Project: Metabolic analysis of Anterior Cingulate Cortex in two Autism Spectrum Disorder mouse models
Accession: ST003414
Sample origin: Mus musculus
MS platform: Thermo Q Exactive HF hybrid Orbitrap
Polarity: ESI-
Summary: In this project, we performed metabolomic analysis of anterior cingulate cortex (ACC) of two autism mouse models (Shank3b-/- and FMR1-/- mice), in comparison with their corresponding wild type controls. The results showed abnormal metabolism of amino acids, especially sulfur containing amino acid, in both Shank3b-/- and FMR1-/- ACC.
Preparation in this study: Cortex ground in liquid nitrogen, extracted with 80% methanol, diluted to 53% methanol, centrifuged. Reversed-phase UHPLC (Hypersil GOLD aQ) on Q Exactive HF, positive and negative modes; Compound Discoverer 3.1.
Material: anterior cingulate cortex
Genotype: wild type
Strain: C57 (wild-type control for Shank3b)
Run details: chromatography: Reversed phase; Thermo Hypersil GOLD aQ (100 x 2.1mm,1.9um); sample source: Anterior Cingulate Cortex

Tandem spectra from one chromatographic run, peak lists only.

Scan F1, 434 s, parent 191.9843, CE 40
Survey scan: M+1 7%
              Mass Relative intensity
           59.0140                100
          107.9266                  8
          150.9349                  2

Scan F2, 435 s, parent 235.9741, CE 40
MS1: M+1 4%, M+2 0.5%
              Mass Relative intensity
           59.0140                100
          191.9845                  8
          208.9510                  3
          235.9742                  5

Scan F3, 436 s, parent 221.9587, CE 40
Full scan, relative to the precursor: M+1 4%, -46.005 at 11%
              Mass Relative intensity
           59.0140                100
           77.9771                 18
           85.9130                 16
          177.9685                 44

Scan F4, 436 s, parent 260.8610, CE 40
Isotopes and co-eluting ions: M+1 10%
              Mass Relative intensity
          139.8520                 23
          142.9255                100
          242.8495                 43
          260.8617                 73

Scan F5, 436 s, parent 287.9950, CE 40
              Mass Relative intensity
           59.0140                100
          117.9745                 16
          178.0944                 13
          265.8944                 13
          285.0674                 16

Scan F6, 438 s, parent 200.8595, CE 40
              Mass Relative intensity
           59.0140                 21
           99.9261                100
          100.9263                  4
          200.8596                 67

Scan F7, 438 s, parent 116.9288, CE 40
              Mass Relative intensity
           99.9261                 34
          100.9262                  7
          116.9289                100

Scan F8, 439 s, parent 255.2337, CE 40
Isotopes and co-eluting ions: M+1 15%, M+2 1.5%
              Mass Relative intensity
          199.8491                  1
          255.2337                100

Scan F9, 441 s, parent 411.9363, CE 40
              Mass Relative intensity
           59.0141                100
          111.0714                 24
          168.8927                 23
          235.9737                 40

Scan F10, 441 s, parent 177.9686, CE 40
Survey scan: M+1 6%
              Mass Relative intensity
           59.0140                100
           85.9768                  2
           90.9240                  2
           91.9317                  3
          151.9539                  3

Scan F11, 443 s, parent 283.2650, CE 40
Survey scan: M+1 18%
              Mass Relative intensity
          116.9287                  1
          283.2650                100

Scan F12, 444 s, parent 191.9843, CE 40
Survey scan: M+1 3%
              Mass Relative intensity
           59.0140                100
          107.9264                  5
          149.1181                  2
          150.9354                  2

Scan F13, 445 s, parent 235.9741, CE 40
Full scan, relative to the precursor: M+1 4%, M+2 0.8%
              Mass Relative intensity
           59.0140                100
          191.9846                  8
          208.9511                  3
          235.9743                  5

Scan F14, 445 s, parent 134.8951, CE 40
              Mass Relative intensity
           99.9263                  6
          117.0702                  1
          134.8950                100

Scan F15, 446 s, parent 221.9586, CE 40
              Mass Relative intensity
           59.0140                100
           74.9270                 16
          110.8835                 16
          177.9688                 49

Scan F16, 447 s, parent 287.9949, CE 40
              Mass Relative intensity
           59.0140                100
           80.9655                 24
           95.9569                 17
          101.1383                 16
          104.0254                 17
          143.0196                 19
          246.2044                 19

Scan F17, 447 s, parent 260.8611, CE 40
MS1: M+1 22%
              Mass Relative intensity
           70.2245                 20
           88.6786                 22
           97.6596                 18
          142.9253                100
          242.8497                 30
          260.8622                 36

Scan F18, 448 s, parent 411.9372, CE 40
              Mass Relative intensity
           59.0140                100
           59.6704                 23
           61.5378                 23
           66.8638                 21
          113.1694                 23
          140.5240                 21
          235.9737                 59
          354.0017                 22

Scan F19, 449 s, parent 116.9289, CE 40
              Mass Relative intensity
           99.9262                 35
          100.9262                  7
          116.9290                100

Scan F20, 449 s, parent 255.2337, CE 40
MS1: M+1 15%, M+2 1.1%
              Mass Relative intensity
           63.8081                  1
          255.2337                100

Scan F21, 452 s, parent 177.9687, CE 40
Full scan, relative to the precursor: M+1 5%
              Mass Relative intensity
           59.0140                100
           90.9239                  4
           91.9316                  3
          107.9252                  2
          151.9536                  3

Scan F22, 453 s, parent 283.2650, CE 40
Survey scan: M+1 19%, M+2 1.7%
              Mass Relative intensity
           70.8155                  1
          283.2650                100

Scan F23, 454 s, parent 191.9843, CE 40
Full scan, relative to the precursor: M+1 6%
              Mass Relative intensity
           59.0140                100
           99.9264                  2
          107.9266                  6
          191.9826                  2

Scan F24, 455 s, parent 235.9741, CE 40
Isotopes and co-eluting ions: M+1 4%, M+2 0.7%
              Mass Relative intensity
           59.0140                100
          191.9845                  8
          208.9510                  3
          235.9738                  4

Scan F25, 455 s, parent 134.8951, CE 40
              Mass Relative intensity
           58.0260                  1
           59.0212                  1
           99.9262                  6
          134.8950                100

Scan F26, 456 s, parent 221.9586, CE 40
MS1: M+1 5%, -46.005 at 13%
              Mass Relative intensity
           59.0141                100
          132.0122                 16
          177.9682                 47

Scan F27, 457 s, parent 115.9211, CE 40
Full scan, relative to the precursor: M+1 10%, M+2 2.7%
              Mass Relative intensity
           99.9261                 43
          100.9264                  1
          115.9210                100

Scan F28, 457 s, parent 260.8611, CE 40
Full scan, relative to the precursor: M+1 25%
              Mass Relative intensity
           58.9274                 23
          127.8426                 27
          130.0179                 50
          142.9255                100
          242.8512                 42
          254.1523                 25
          260.8625                 51

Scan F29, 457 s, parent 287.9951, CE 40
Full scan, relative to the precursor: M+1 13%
              Mass Relative intensity
           53.0186                 18
           57.9708                 15
           59.0140                100
           62.0532                 17
           74.0686                 19
          218.1445                 19

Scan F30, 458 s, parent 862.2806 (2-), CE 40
              Mass Relative intensity
          231.8479                100
          302.5559                 85
          326.4506                 86
          411.5612                 88
          445.0167                 85
          507.0974                 92
          732.9876                 90
          901.3745                 89

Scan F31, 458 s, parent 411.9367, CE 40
              Mass Relative intensity
           59.0142                100
          126.9263                 22
          212.1803                 22
          235.9741                 46
          351.6666                 27
          392.3577                 22

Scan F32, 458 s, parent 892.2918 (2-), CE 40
              Mass Relative intensity
          185.9052                 84
          215.3716                 73
          360.3758                100
          387.5072                 87
          390.6299                 93
         1634.2731                 92

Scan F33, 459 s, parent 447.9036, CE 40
              Mass Relative intensity
           85.0705                 90
           85.0769                100
           95.1397                 89
          131.3532                 92
          149.3644                 98

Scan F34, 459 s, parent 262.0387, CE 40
              Mass Relative intensity
          130.0177                 60
          131.0143                100
          172.9528                 31
          218.0294                 26
          249.8575                 30

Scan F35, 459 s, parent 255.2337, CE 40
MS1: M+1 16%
              Mass Relative intensity
          149.1342                  1
          255.2337                100

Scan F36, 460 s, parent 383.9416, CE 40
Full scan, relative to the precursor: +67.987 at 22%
              Mass Relative intensity
           59.0140                100
          149.1317                 17
          157.0694                 16
          235.9746                 35
          292.0892                 17

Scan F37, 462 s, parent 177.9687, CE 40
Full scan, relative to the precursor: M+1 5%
              Mass Relative intensity
           59.0140                100
           79.0697                  2
           90.9237                  4
           91.9220                  2

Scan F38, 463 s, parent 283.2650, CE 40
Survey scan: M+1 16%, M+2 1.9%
              Mass Relative intensity
           70.8154                  1
          283.2650                100

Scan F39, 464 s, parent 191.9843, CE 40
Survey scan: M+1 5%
              Mass Relative intensity
           59.0141                100
           90.9240                  2
          107.9267                  7
          149.1255                  2

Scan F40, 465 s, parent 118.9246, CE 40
              Mass Relative intensity
           53.0079                  1
           56.9998                  2
           99.9259                  4
          101.9242                 12
          101.9304                  2
          118.9248                100

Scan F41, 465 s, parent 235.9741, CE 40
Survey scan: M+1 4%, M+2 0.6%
              Mass Relative intensity
           59.0140                100
          191.9846                  8
          208.9510                  3
          235.9741                  5

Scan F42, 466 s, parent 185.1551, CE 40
              Mass Relative intensity
           99.9263                 33
          185.1553                100

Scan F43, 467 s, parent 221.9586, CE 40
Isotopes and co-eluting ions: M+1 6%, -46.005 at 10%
              Mass Relative intensity
           59.0140                100
           59.4524                 23
           83.1954                 29
          177.9686                 68

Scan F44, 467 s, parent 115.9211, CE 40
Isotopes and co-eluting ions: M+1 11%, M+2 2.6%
              Mass Relative intensity
           99.9261                 41
          100.9262                  1
          115.9210                100

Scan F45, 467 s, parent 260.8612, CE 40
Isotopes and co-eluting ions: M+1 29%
              Mass Relative intensity
           87.9606                 22
          108.0833                 21
          130.0181                 56
          142.9260                100
          163.0723                 25
          213.0451                 29
          240.8478                 25
          242.8507                 46
          260.8626                 55

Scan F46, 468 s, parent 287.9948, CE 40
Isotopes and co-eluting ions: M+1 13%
              Mass Relative intensity
           59.0140                100
           69.0294                 21
           87.4421                 19
          264.9236                 24

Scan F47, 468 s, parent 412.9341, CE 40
              Mass Relative intensity
           59.0140                100
          157.8608                 34
          181.1886                 35
          235.9747                 44
          302.2732                 47
          302.3056                 51

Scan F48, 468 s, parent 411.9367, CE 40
              Mass Relative intensity
           59.0140                100
           66.4455                 25
           67.5033                 28
           80.4596                 22
          123.2058                 25
          125.2626                 23
          158.3176                 25
          235.9748                 68
          291.2666                 24

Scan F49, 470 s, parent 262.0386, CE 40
              Mass Relative intensity
           54.0420                 26
           58.0047                 25
          130.0177                 79
          131.0142                100
          262.0390                 59

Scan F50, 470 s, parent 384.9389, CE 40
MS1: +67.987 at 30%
              Mass Relative intensity
           50.4718                 22
           59.0140                100
           81.7141                 20
          122.8193                 22
          183.4362                 27
          217.0623                 22
          292.6118                 21
          302.2914                 23

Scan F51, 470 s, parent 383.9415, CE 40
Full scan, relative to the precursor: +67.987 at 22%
              Mass Relative intensity
           59.0139                100
          108.9620                 20
          149.1187                 20
          235.9737                 48

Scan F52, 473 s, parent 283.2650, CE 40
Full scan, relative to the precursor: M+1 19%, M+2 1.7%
              Mass Relative intensity
           70.8158                  1
          283.2649                100

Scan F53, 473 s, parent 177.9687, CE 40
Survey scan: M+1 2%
              Mass Relative intensity
           59.0140                100
           76.7688                  2
           86.2458                  2
           88.3944                  2
           90.9240                  4
          151.9535                  2

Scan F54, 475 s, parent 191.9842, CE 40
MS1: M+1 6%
              Mass Relative intensity
           59.0140                100
          107.9267                  6

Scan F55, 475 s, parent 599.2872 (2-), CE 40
              Mass Relative intensity
           84.0124                 81
           84.5285                 73
           85.6318                 71
           89.1712                 70
           97.1014                 91
          134.4656                 80
          149.1324                 82
          153.8788                 73
          337.8497                 81
          468.9983                100
          577.2759                 87

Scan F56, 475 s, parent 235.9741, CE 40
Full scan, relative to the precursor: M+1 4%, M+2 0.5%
              Mass Relative intensity
           59.0140                100
          191.9845                  8
          208.9508                  3
          235.9739                  5

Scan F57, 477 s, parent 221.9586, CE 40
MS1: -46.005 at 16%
              Mass Relative intensity
           59.0140                100
           69.4761                 29
           74.3795                 24
           83.5929                 24
           83.8308                 27
           85.1183                 25
          126.4110                 27
          128.5729                 27
          135.7908                 27
          139.3120                 33
          177.9678                 96

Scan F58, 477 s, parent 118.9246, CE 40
              Mass Relative intensity
           99.9260                  3
          101.9241                  8
          101.9305                  1
          118.9249                100

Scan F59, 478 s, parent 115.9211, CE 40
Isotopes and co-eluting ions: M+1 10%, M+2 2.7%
              Mass Relative intensity
           99.9261                 42
          100.9261                  1
          115.9210                100

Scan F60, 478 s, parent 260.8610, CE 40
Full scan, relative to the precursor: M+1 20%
              Mass Relative intensity
          129.0214                 44
          130.0180                 64
          142.9255                100
          219.1787                 30
          223.1480                 37
          242.8508                 52
          250.7423                 29
          260.8613                 99

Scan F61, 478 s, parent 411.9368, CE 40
              Mass Relative intensity
           59.0139                100
          172.1143                 39
          207.8452                 31
          235.9741                 63

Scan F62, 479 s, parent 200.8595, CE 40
              Mass Relative intensity
           59.0140                 14
           99.9261                100
          100.9262                  3
          200.8596                 66

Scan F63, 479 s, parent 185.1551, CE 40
              Mass Relative intensity
           99.9258                 54
          185.1546                100

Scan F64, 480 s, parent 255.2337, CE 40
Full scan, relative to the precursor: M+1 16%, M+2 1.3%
              Mass Relative intensity
           63.8078                  1
          255.2336                100

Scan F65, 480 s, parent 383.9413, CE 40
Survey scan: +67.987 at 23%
              Mass Relative intensity
           59.0139                100
          221.8673                 20
          222.2304                 19
          235.9751                 59

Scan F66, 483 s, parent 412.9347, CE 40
              Mass Relative intensity
           59.0137                100
           97.1467                 38
          181.5350                 35
          315.6301                 46

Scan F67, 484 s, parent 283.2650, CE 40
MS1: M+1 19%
              Mass Relative intensity
           82.1094                  1
          283.2650                100

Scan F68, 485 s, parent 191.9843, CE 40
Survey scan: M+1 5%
              Mass Relative intensity
           59.0140                100
           72.6165                  2
           80.3941                  2
          107.9270                  7

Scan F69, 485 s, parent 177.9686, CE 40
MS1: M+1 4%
              Mass Relative intensity
           59.0140                100
           69.0830                  3
           73.8764                  3
           90.9242                  4
           91.9211                  4
           91.9320                  4

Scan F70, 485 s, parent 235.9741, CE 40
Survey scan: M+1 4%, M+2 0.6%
              Mass Relative intensity
           59.0140                100
          191.9846                  8
          208.9509                  3
          235.9742                  5

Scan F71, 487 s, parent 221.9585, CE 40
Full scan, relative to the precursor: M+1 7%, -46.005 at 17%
              Mass Relative intensity
           59.0140                100
           69.6386                 19
          111.0689                 19
          152.3778                 18
          177.9686                 56

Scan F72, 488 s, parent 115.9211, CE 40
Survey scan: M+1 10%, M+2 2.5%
              Mass Relative intensity
           99.9261                 42
          100.9263                  1
          115.9210                100

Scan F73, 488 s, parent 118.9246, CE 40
              Mass Relative intensity
           99.9263                  2
          101.9242                 10
          101.9308                  2
          118.9248                100

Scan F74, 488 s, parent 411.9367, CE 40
              Mass Relative intensity
           59.0140                100
          183.9723                 38
          235.9747                 63
          321.1659                 39
          386.4103                 37
